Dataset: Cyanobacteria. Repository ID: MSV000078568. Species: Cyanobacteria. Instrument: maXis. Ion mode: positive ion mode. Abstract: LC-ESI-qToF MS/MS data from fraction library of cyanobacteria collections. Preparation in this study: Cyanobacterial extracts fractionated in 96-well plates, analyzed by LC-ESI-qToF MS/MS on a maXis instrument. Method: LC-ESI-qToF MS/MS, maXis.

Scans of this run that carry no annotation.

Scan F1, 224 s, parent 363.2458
m/z	intensity
361.2003	999
327.1970	661
325.1702	355
303.1502	320
51.0233	285
246.1434	281
263.1721	264
95.0873	259
149.0557	259
329.1299	251
232.0822	246
305.1631	238
109.0667	233
128.0726	233
157.0988	225
307.2246	225
316.2047	225
229.1086	221

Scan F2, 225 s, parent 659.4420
m/z	intensity
251.0956	999
349.1716	741
269.1071	652
267.0892	628
333.2018	552
367.1785	465
285.1022	341
331.1602	335
237.0798	331
249.0783	278
255.0881	276
327.2122	209
355.1841	180
347.7180	175
287.1145	157
347.2160	156
252.0976	151
368.1837	144

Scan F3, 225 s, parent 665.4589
m/z	intensity
355.1860	999
333.2027	405
356.1902	220
357.2016	193
334.2048	122
257.1115	90
271.0923	70
363.2127	65
529.3206	62
358.2052	60
663.3682	57
327.2091	54
261.1099	52
547.3243	47
269.1038	46
337.1736	44
243.1029	41
653.3979	39

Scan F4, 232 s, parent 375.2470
m/z	intensity
295.1880	999
296.1914	278
155.1064	89
241.1777	89
321.2415	85
289.2147	74
187.1331	72
275.2038	70
334.2099	63
307.2269	58
297.1944	56
211.1097	53
297.1345	51
121.1005	49
219.1362	49
257.1944	49
133.0980	45
281.1735	44

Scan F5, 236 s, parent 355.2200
m/z	intensity
297.1427	999
295.1672	971
312.1706	847
294.1585	657
277.1560	505
337.1790	480
197.1289	316
279.1909	313
100.1139	308
212.1593	271
307.2229	265
275.2019	251
339.1998	251
297.1868	240
225.1289	237
296.1712	237
319.2317	229
120.0846	217

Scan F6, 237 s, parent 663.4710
m/z	intensity
335.2184	999
355.1879	993
351.1833	798
369.1953	704
349.1990	598
251.0957	513
333.2041	498
389.2280	474
661.3910	467
327.2128	419
336.2214	407
350.2047	386
285.1034	370
333.1802	361
393.2256	301
223.1685	297
331.1896	288
390.2328	276

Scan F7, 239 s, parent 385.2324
m/z	intensity
383.2381	999
309.1645	620
325.1770	352
383.2037	306
310.1778	279
366.2351	245
354.2384	226
309.1927	222
157.1187	214
307.1536	214
181.0980	210
331.1873	207
214.1294	203
309.2264	203
174.1102	195
245.0768	195
311.1927	195
347.1430	195

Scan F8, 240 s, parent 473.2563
m/z	intensity
285.1083	999
145.1017	916
440.2139	916
331.1889	870
415.2063	811
243.1398	799
413.1925	658
146.1111	646
245.1173	646
209.0234	623
211.0393	600
249.0775	600
308.6667	588
313.1839	588
351.1888	588
418.2083	588
197.1562	576
305.1700	576

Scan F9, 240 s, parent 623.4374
m/z	intensity
332.2086	999
295.2252	810
349.1982	758
195.1368	602
277.2160	552
369.1960	437
251.0933	409
335.2184	370
351.1875	349
332.7084	342
159.1157	312
269.1078	292
350.1950	290
267.0885	288
352.1863	224
621.3645	224
355.1841	203
163.1496	191

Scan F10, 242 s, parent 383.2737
m/z	intensity
309.1659	999
156.0387	698
281.1358	616
381.2066	466
381.2552	424
303.1897	377
325.1732	324
255.1205	245
240.1286	233
305.1387	230
253.0970	224
310.1650	215
369.1912	206
187.1573	194
380.2465	183
93.0761	180
195.1418	180
209.0752	171

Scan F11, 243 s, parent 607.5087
m/z	intensity
335.2186	999
336.2209	306
333.2047	159
295.2272	110
195.1378	109
277.2146	105
133.1031	75
337.2297	69
275.2038	61
293.2165	56
369.1974	54
331.1908	52
332.2139	51
587.4332	45
375.2289	44
295.1881	42
605.3195	41
357.1584	41

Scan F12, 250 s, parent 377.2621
m/z	intensity
375.2065	999
375.2527	805
211.1465	731
292.1371	721
363.1890	712
147.9790	601
149.9537	573
189.0407	537
229.1402	537
243.0904	537
165.1231	518
179.1139	518
299.0861	518
163.1015	509
211.0771	490
175.1518	481
242.1945	481
289.1415	481
